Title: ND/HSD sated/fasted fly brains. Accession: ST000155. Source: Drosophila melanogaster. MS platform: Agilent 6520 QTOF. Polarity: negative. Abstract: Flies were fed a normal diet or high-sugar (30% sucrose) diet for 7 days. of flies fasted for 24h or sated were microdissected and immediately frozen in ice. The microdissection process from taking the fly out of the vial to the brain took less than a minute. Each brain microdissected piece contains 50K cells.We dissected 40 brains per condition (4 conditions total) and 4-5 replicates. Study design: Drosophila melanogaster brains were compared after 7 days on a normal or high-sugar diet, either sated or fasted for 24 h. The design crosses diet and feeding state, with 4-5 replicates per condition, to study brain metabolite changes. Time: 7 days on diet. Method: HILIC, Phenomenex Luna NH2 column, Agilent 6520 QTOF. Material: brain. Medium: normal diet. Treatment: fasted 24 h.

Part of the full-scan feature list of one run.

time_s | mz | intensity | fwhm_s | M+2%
1229 | 314.891 | 9.7e2 | 10 | -
1229 | 150.941 | 6.8e2 | 10 | -
1230 | 329.029 | 8.3e2 | 30 | -
1231 | 157.122 | 9.8e2 | 30 | -
1233 | 739.030 | 7.1e2 | 9 | -
1234 | 186.989 | 9.0e2 | 5 | -
1235 | 306.077 | 1.6e3 | 16 | -
1235 | 440.028 | 1.6e3 | 9 | -
1235 | 370.021 | 1.2e3 | 13 | -
1235 | 595.979 | 1.0e3 | 9 | -
1235 | 536.808 | 8.4e2 | 8 | -
1235 | 400.006 | 8.2e2 | 10 | -
1236 | 414.871 | 1.6e3 | 11 | -
1236 | 518.004 | 1.2e3 | 10 | -
1236 | 691.977 | 1.0e3 | 57 | -
1236 | 519.847 | 6.7e2 | 29 | -
1237 | 212.910 | 8.9e2 | 11 | -
1237 | 167.026 | 8.6e2 | 28 | -
1238 | 384.038 | 1.0e3 | 7 | -
1239 | 286.914 | 1.5e3 | 15 | -
1239 | 116.928 | 7.0e2 | 11 | -
1241 | 370.868 | 1.9e3 | 29 | -
1242 | 580.810 | 7.7e2 | 14 | -
1244 | 500.834 | 6.9e2 | 7 | -
1245 | 330.904 | 1.8e3 | 11 | -
1245 | 186.982 | 8.0e2 | 9 | -
1245 | 311.906 | 8.0e2 | 4 | -
1245 | 94.982 | 7.9e2 | 11 | -
1245 | 176.982 | 6.9e2 | 17 | -
1246 | 212.914 | 9.3e2 | 10 | -
1246 | 313.895 | 8.2e2 | 33 | -
1246 | 435.087 | 7.2e2 | 9 | -
1247 | 293.893 | 1.7e3 | 17 | -
1247 | 500.839 | 1.1e3 | 39 | -
1247 | 176.933 | 1.0e3 | 24 | -
1247 | 519.848 | 9.7e2 | 10 | -
1247 | 270.932 | 6.6e2 | 16 | -
1248 | 254.911 | 9.7e2 | 33 | -
1249 | 270.885 | 1.4e3 | 8 | -
1249 | 579.814 | 8.0e2 | 33 | -
1250 | 536.805 | 1.1e3 | 29 | -
1250 | 255.235 | 9.9e2 | 8 | -
1250 | 198.952 | 7.6e2 | 16 | -
1253 | 517.854 | 9.9e2 | 15 | -
1254 | 415.876 | 7.1e2 | 23 | -
1255 | 354.852 | 9.8e2 | 58 | -
1256 | 416.868 | 1.0e3 | 20 | -
1256 | 181.010 | 7.2e2 | 9 | -
1257 | 137.026 | 7.8e2 | 8 | -
1257 | 477.838 | 7.5e2 | 38 | -
1257 | 248.971 | 6.7e2 | 46 | -
1258 | 165.136 | 1.3e3 | 102 | -
1258 | 432.829 | 8.2e2 | 44 | -
1258 | 364.889 | 7.0e2 | 27 | -
1259 | 314.891 | 1.2e3 | 19 | -
1259 | 186.979 | 1.1e3 | 18 | -
1259 | 311.904 | 9.6e2 | 7 | -
1260 | 288.912 | 9.4e2 | 10 | -
1260 | 658.945 | 9.0e2 | 11 | -
1260 | 255.234 | 8.9e2 | 10 | -
1260 | 350.853 | 7.5e2 | 13 | -
1260 | 212.911 | 7.2e2 | 7 | -
1260 | 235.918 | 6.7e2 | 23 | -
1261 | 374.857 | 1.0e3 | 30 | -
1261 | 150.938 | 9.1e2 | 58 | -
1261 | 598.979 | 7.4e2 | 11 | -
1262 | 580.972 | 2.0e3 | 10 | -
1262 | 425.017 | 1.8e3 | 10 | -
1262 | 369.021 | 1.2e3 | 9 | -
1262 | 329.029 | 8.3e2 | 14 | -
1262 | 384.993 | 6.9e2 | 10 | -
1263 | 196.910 | 9.6e2 | 9 | -
1263 | 254.905 | 7.8e2 | 5 | -
1263 | 562.960 | 6.9e2 | 8 | -
1267 | 114.927 | 9.8e2 | 44 | -
1267 | 1034.990 | 9.0e2 | 110 | -
1267 | 354.857 | 8.7e2 | 12 | -
1269 | 1030.012 | 1.1e3 | 126 | -
1270 | 260.920 | 7.8e2 | 42 | -
1271 | 132.936 | 2.0e3 | 80 | -
1272 | 339.892 | 6.9e2 | 19 | -
1273 | 255.232 | 1.0e3 | 22 | -
1274 | 214.916 | 1.3e3 | 27 | -
1274 | 552.818 | 1.3e3 | 42 | -
1274 | 254.909 | 1.0e3 | 12 | -
1274 | 458.828 | 9.4e2 | 42 | -
1274 | 285.046 | 9.3e2 | 46 | -
1275 | 288.910 | 1.6e3 | 36 | -
1275 | 291.086 | 8.0e2 | 25 | -
1276 | 455.836 | 8.8e2 | 30 | -
1276 | 596.812 | 7.7e2 | 19 | -
1276 | 392.859 | 7.3e2 | 23 | -
1277 | 150.937 | 1.2e3 | 7 | -
1277 | 137.026 | 7.6e2 | 7 | -
1277 | 983.988 | 7.2e2 | 7 | -
1278 | 257.925 | 1.8e3 | 67 | -
1278 | 121.131 | 1.3e3 | 26 | -
1278 | 552.814 | 1.2e3 | 4 | -
1278 | 364.889 | 9.2e2 | 23 | -
1278 | 413.824 | 8.1e2 | 9 | -
1278 | 520.846 | 7.1e2 | 58 | -
1278 | 287.912 | 6.8e2 | 17 | -
1279 | 293.891 | 1.8e3 | 40 | -
1279 | 390.867 | 1.4e3 | 25 | -
1279 | 167.024 | 1.1e3 | 6 | -
1279 | 519.851 | 1.1e3 | 29 | -
1279 | 477.837 | 9.1e2 | 19 | -
1280 | 416.873 | 8.3e2 | 21 | -
1281 | 430.835 | 1.3e3 | 48 | -
1281 | 314.898 | 8.1e2 | 6 | -
1282 | 254.911 | 1.2e3 | 17 | -
1282 | 639.780 | 7.3e2 | 21 | -
1282 | 353.856 | 7.2e2 | 23 | -
1282 | 253.023 | 6.8e2 | 22 | -
1283 | 311.903 | 8.7e2 | 25 | -
1284 | 442.871 | 8.9e2 | 44 | -
1285 | 318.888 | 1.2e3 | 40 | -
1285 | 594.776 | 1.1e3 | 52 | -
1285 | 235.922 | 6.7e2 | 12 | -
1286 | 173.077 | 1.1e3 | 60 | -
1286 | 270.930 | 8.0e2 | 10 | -
1287 | 176.929 | 1.4e3 | 10 | -
1287 | 612.784 | 8.4e2 | 53 | -
1289 | 293.895 | 1.7e3 | 7 | -
1289 | 594.780 | 1.3e3 | 8 | -
1289 | 176.978 | 8.5e2 | 26 | -
1290 | 968.002 | 1.0e3 | 54 | -
1290 | 983.997 | 9.3e2 | 127 | -
1291 | 415.878 | 8.0e2 | 11 | -
1292 | 408.877 | 7.6e2 | 8 | -
1293 | 176.045 | 1.1e3 | 95 | -
1293 | 612.922 | 7.3e2 | 30 | -
1294 | 742.068 | 1.5e3 | 10 | -
1295 | 94.982 | 7.9e2 | 31 | -
1296 | 416.102 | 8.6e2 | 13 | -
1297 | 254.906 | 1.2e3 | 6 | -
1297 | 431.112 | 1.1e3 | 13 | -
1297 | 111.010 | 1.0e3 | 14 | -
1297 | 533.948 | 1.0e3 | 18 | -
1297 | 275.014 | 8.6e2 | 7 | -
1297 | 193.046 | 6.6e2 | 9 | -
1298 | 373.970 | 1.1e3 | 11 | -
1298 | 376.983 | 6.8e2 | 6 | -
1299 | 302.013 | 1.3e3 | 15 | -
1299 | 450.948 | 1.2e3 | 21 | -
1299 | 303.012 | 1.0e3 | 11 | -
1299 | 586.925 | 9.3e2 | 13 | -
1299 | 71.033 | 8.0e2 | 15 | -
1300 | 152.045 | 1.4e3 | 15 | -
1300 | 234.991 | 1.3e3 | 7 | -
1300 | 90.019 | 1.2e3 | 9 | -
1300 | 176.980 | 8.5e2 | 18 | -
1301 | 371.974 | 1.2e3 | 15 | -
1301 | 89.044 | 1.1e3 | 13 | -
1301 | 196.916 | 8.2e2 | 8 | -
1301 | 374.856 | 7.1e2 | 7 | -
1301 | 535.945 | 7.1e2 | 20 | -
1302 | 205.035 | 1.4e3 | 16 | -
1303 | 255.233 | 1.1e3 | 90 | -
1303 | 330.850 | 7.1e2 | 8 | -
1303 | 275.018 | 6.6e2 | 11 | -
1305 | 198.954 | 1.3e3 | 24 | -
1305 | 413.824 | 7.4e2 | 8 | -
1307 | 254.956 | 7.2e2 | 11 | -
1308 | 257.924 | 2.0e3 | 18 | -
1308 | 176.933 | 1.4e3 | 56 | -
1308 | 276.929 | 6.7e2 | 14 | -
1309 | 371.867 | 9.1e2 | 34 | -
1309 | 374.851 | 8.4e2 | 7 | -
1310 | 499.846 | 9.4e2 | 18 | -
1310 | 208.069 | 6.9e2 | 59 | -
1311 | 354.854 | 1.2e3 | 31 | -
1311 | 340.936 | 7.6e2 | 15 | -
1312 | 314.895 | 9.3e2 | 15 | -
1313 | 313.900 | 7.3e2 | 18 | -
1314 | 430.834 | 1.5e3 | 20 | -
1315 | 353.858 | 9.7e2 | 21 | -
1315 | 167.026 | 8.4e2 | 8 | -
1316 | 330.901 | 1.5e3 | 16 | -
1316 | 186.976 | 1.3e3 | 14 | -
1316 | 390.866 | 9.9e2 | 14 | -
1317 | 596.814 | 8.7e2 | 16 | -
1318 | 554.814 | 7.2e2 | 23 | -
1320 | 364.888 | 1.0e3 | 24 | -
1320 | 198.957 | 7.5e2 | 18 | -
1320 | 300.013 | 7.2e2 | 8 | -
1321 | 379.986 | 1.1e3 | 10 | -
1321 | 233.048 | 8.4e2 | 8 | -
1321 | 560.804 | 6.9e2 | 33 | -
1322 | 138.939 | 1.3e3 | 93 | -
1323 | 288.911 | 1.8e3 | 17 | -
1323 | 272.878 | 1.2e3 | 12 | -
1323 | 176.980 | 1.0e3 | 17 | -
1324 | 655.798 | 6.8e2 | 22 | -
1324 | 248.971 | 6.8e2 | 29 | -
1325 | 186.973 | 1.9e3 | 6 | -
1325 | 260.919 | 1.5e3 | 55 | -
1325 | 59.015 | 8.0e2 | 14 | -
1326 | 983.997 | 1.2e3 | 93 | -
1326 | 196.903 | 1.0e3 | 8 | -
1326 | 1034.991 | 9.2e2 | 110 | -
1326 | 379.907 | 7.9e2 | 56 | -
1326 | 253.017 | 7.1e2 | 26 | -
1326 | 480.883 | 6.9e2 | 14 | -
1327 | 176.045 | 1.0e3 | 42 | -
1327 | 413.873 | 8.4e2 | 4 | -
1327 | 956.981 | 6.9e2 | 8 | -
1328 | 157.123 | 1.4e3 | 188 | -
1328 | 176.934 | 1.3e3 | 32 | -
1328 | 285.048 | 1.0e3 | 37 | -
1328 | 94.981 | 9.8e2 | 8 | -
1328 | 557.861 | 9.6e2 | 12 | -
1328 | 314.892 | 9.4e2 | 8 | -
1328 | 168.966 | 8.7e2 | 18 | -
1328 | 427.906 | 7.2e2 | 10 | -
1328 | 461.878 | 6.7e2 | 9 | -
1329 | 150.939 | 1.1e3 | 25 | -
1329 | 287.912 | 1.1e3 | 27 | -
1329 | 497.899 | 1.0e3 | 13 | -
1331 | 419.921 | 9.3e2 | 13 | -
1331 | 254.956 | 8.1e2 | 13 | -
1333 | 967.993 | 8.1e2 | 7 | -
1333 | 233.043 | 7.9e2 | 16 | -
1334 | 174.055 | 8.2e2 | 9 | -
1335 | 186.979 | 1.5e3 | 12 | -
1335 | 313.903 | 7.6e2 | 8 | -
1335 | 655.789 | 7.2e2 | 10 | -
1336 | 212.913 | 1.7e3 | 37 | -
1336 | 364.894 | 7.9e2 | 5 | -
1336 | 554.817 | 7.0e2 | 17 | -
1337 | 1041.041 | 1.5e3 | 184 | -
1337 | 260.918 | 1.2e3 | 21 | -
1338 | 431.833 | 7.2e2 | 17 | -
1339 | 288.911 | 2.0e3 | 56 | -
1339 | 171.138 | 8.1e2 | 69 | -
1340 | 432.832 | 8.9e2 | 39 | -
1340 | 356.848 | 7.5e2 | 13 | -
1340 | 683.798 | 6.7e2 | 6 | -
1341 | 330.898 | 1.3e3 | 6 | -
1342 | 734.777 | 9.0e2 | 13 | -
1342 | 372.967 | 8.9e2 | 11 | -
1342 | 143.107 | 7.6e2 | 49 | -
1343 | 198.953 | 7.9e2 | 16 | -
1343 | 432.827 | 7.6e2 | 19 | -
1343 | 534.937 | 6.8e2 | 13 | -
1344 | 390.865 | 1.4e3 | 22 | -
1344 | 270.930 | 1.0e3 | 23 | -
1344 | 306.076 | 9.7e2 | 53 | -
1344 | 553.816 | 8.2e2 | 25 | -
1345 | 214.915 | 2.1e3 | 64 | -
1345 | 408.871 | 6.8e2 | 12 | -
1345 | 478.835 | 6.7e2 | 11 | -
1346 | 176.043 | 9.7e2 | 12 | -
1346 | 968.005 | 8.1e2 | 17 | -
1346 | 141.016 | 8.0e2 | 34 | -
1346 | 176.977 | 7.7e2 | 4 | -
1346 | 233.042 | 7.0e2 | 8 | -
1346 | 167.023 | 6.8e2 | 12 | -
1346 | 217.000 | 6.8e2 | 7 | -
1347 | 413.874 | 1.2e3 | 19 | -
1347 | 348.857 | 9.1e2 | 19 | -
1347 | 168.967 | 7.5e2 | 6 | -
1348 | 186.976 | 1.7e3 | 47 | -
1348 | 314.899 | 1.0e3 | 20 | -
1348 | 287.911 | 9.6e2 | 19 | -
1348 | 276.932 | 8.1e2 | 42 | -
1349 | 208.069 | 8.8e2 | 55 | -
1349 | 254.955 | 8.3e2 | 13 | -
1349 | 276.879 | 7.4e2 | 25 | -
1350 | 196.904 | 1.4e3 | 11 | -
1350 | 537.809 | 8.3e2 | 30 | -
1350 | 838.741 | 6.7e2 | 21 | -
1351 | 691.976 | 1.2e3 | 39 | -
1351 | 371.864 | 1.1e3 | 23 | -
1354 | 399.859 | 1.0e3 | 12 | -
1354 | 672.755 | 7.1e2 | 13 | -
1356 | 415.873 | 1.8e3 | 32 | -
1356 | 253.018 | 8.8e2 | 45 | -
1356 | 392.863 | 7.5e2 | 28 | -
1357 | 372.862 | 1.9e3 | 127 | -
1357 | 613.789 | 6.7e2 | 13 | -
1358 | 150.936 | 1.3e3 | 24 | -
1358 | 374.855 | 1.2e3 | 51 | -
1358 | 314.893 | 1.2e3 | 28 | -
1358 | 432.828 | 9.6e2 | 18 | -
1358 | 553.819 | 8.8e2 | 13 | -
1359 | 196.909 | 1.6e3 | 19 | -
1359 | 450.831 | 6.9e2 | 10 | -
1360 | 285.047 | 1.0e3 | 8 | -
1360 | 699.798 | 8.3e2 | 30 | -
1361 | 343.995 | 2.0e3 | 81 | -
1361 | 176.931 | 1.5e3 | 34 | -
1361 | 212.911 | 1.1e3 | 14 | -
1361 | 301.016 | 9.2e2 | 17 | -
1361 | 216.915 | 7.5e2 | 15 | -
1361 | 597.814 | 6.9e2 | 13 | -
1361 | 759.775 | 6.8e2 | 6 | -
1362 | 252.927 | 1.8e3 | 11 | -
1362 | 254.911 | 1.6e3 | 13 | -
1362 | 291.083 | 1.5e3 | 19 | -
1362 | 463.021 | 1.1e3 | 11 | -
1362 | 155.060 | 1.0e3 | 78 | -
1362 | 596.994 | 8.8e2 | 6 | -
1362 | 640.781 | 8.7e2 | 35 | -
1362 | 463.978 | 7.3e2 | 11 | -
1362 | 681.787 | 6.7e2 | 10 | -
1363 | 519.019 | 1.7e3 | 13 | -
1363 | 390.866 | 1.4e3 | 13 | -
1363 | 504.000 | 1.2e3 | 13 | -
1363 | 700.798 | 9.6e2 | 34 | -
1363 | 448.004 | 9.3e2 | 14 | -
1363 | 354.954 | 9.2e2 | 26 | -
1363 | 236.913 | 7.5e2 | 15 | -
1363 | 313.896 | 7.2e2 | 8 | -
1364 | 478.995 | 8.6e2 | 13 | -
1364 | 658.790 | 8.3e2 | 51 | -
1364 | 276.881 | 8.1e2 | 29 | -
1364 | 198.995 | 7.4e2 | 13 | -
1365 | 691.982 | 7.7e2 | 6 | -
1365 | 235.917 | 6.7e2 | 13 | -
1366 | 176.043 | 1.1e3 | 13 | -
1366 | 408.878 | 8.9e2 | 33 | -
1368 | 295.886 | 8.0e2 | 53 | -
1368 | 174.058 | 7.9e2 | 36 | -
1368 | 700.789 | 7.2e2 | 4 | -
1369 | 196.904 | 1.4e3 | 10 | -
1369 | 374.851 | 1.3e3 | 5 | -
1369 | 191.019 | 7.9e2 | 23 | -
1370 | 537.802 | 7.7e2 | 7 | -
1371 | 212.915 | 1.5e3 | 12 | -
1371 | 550.770 | 7.7e2 | 38 | -
1371 | 313.901 | 7.6e2 | 29 | -
1371 | 595.016 | 7.4e2 | 22 | -
1372 | 94.981 | 8.3e2 | 18 | -
1372 | 121.130 | 7.3e2 | 138 | -
1373 | 364.889 | 1.1e3 | 47 | -
1373 | 254.956 | 1.1e3 | 40 | -
1373 | 373.862 | 7.6e2 | 87 | -
1373 | 165.134 | 7.4e2 | 15 | -
1374 | 314.890 | 1.1e3 | 4 | -
1374 | 681.795 | 9.2e2 | 14 | -
1374 | 537.812 | 9.1e2 | 16 | -
1374 | 276.931 | 8.7e2 | 27 | -
1375 | 432.827 | 8.2e2 | 9 | -
1375 | 143.108 | 6.8e2 | 33 | -
1376 | 655.793 | 1.2e3 | 64 | -
1376 | 516.807 | 8.0e2 | 6 | -
1376 | 344.075 | 7.4e2 | 15 | -
1376 | 538.809 | 7.0e2 | 9 | -
1376 | 630.794 | 7.0e2 | 56 | -
1377 | 330.846 | 8.5e2 | 8 | -
1377 | 285.098 | 7.4e2 | 16 | -
1378 | 354.857 | 1.5e3 | 62 | -
1378 | 283.263 | 8.2e2 | 10 | -
1379 | 477.839 | 1.3e3 | 85 | -
1381 | 622.821 | 9.5e2 | 70 | -
1381 | 491.801 | 8.1e2 | 21 | -
1381 | 319.890 | 6.8e2 | 13 | -
1382 | 595.797 | 8.2e2 | 27 | -
1383 | 413.871 | 1.3e3 | 9 | -
1384 | 196.907 | 1.5e3 | 7 | -
1384 | 408.869 | 7.9e2 | 10 | -
1385 | 332.885 | 7.7e2 | 14 | -
1387 | 176.975 | 7.8e2 | 16 | -
1388 | 252.924 | 1.8e3 | 92 | -
1388 | 413.824 | 1.3e3 | 14 | -
1388 | 176.045 | 1.2e3 | 24 | -
1388 | 198.999 | 8.2e2 | 6 | -
1389 | 553.819 | 1.2e3 | 68 | -
1389 | 276.881 | 8.5e2 | 22 | -
1389 | 301.010 | 6.9e2 | 14 | -
1389 | 381.905 | 6.7e2 | 69 | -
1389 | 360.967 | 6.6e2 | 11 | -
1390 | 639.783 | 1.1e3 | 41 | -
1390 | 372.970 | 7.8e2 | 9 | -
1390 | 340.894 | 6.9e2 | 16 | -
1390 | 404.970 | 6.9e2 | 8 | -
1391 | 399.863 | 1.2e3 | 82 | -
1391 | 699.796 | 7.7e2 | 28 | -
1393 | 233.042 | 8.7e2 | 13 | -
1393 | 435.084 | 7.1e2 | 31 | -
1393 | 253.021 | 7.1e2 | 15 | -
1394 | 313.899 | 8.5e2 | 10 | -
1394 | 392.859 | 7.1e2 | 13 | -
1395 | 430.834 | 2.0e3 | 71 | -
1396 | 400.861 | 7.5e2 | 41 | -
1397 | 252.921 | 1.5e3 | 6 | -
1397 | 456.962 | 7.4e2 | 28 | -
1398 | 371.869 | 1.3e3 | 76 | -
1399 | 358.880 | 1.8e3 | 297 | -
1399 | 455.835 | 1.6e3 | 86 | -
1399 | 134.972 | 1.2e3 | 61 | -
1399 | 478.836 | 8.7e2 | 51 | -
1399 | 175.956 | 7.4e2 | 49 | -
1399 | 165.135 | 6.9e2 | 49 | -
1400 | 374.854 | 1.5e3 | 27 | -
1400 | 413.824 | 1.4e3 | 9 | -
1400 | 1030.012 | 1.2e3 | 189 | -
1400 | 432.827 | 1.0e3 | 24 | -
1400 | 356.847 | 8.2e2 | 8 | -
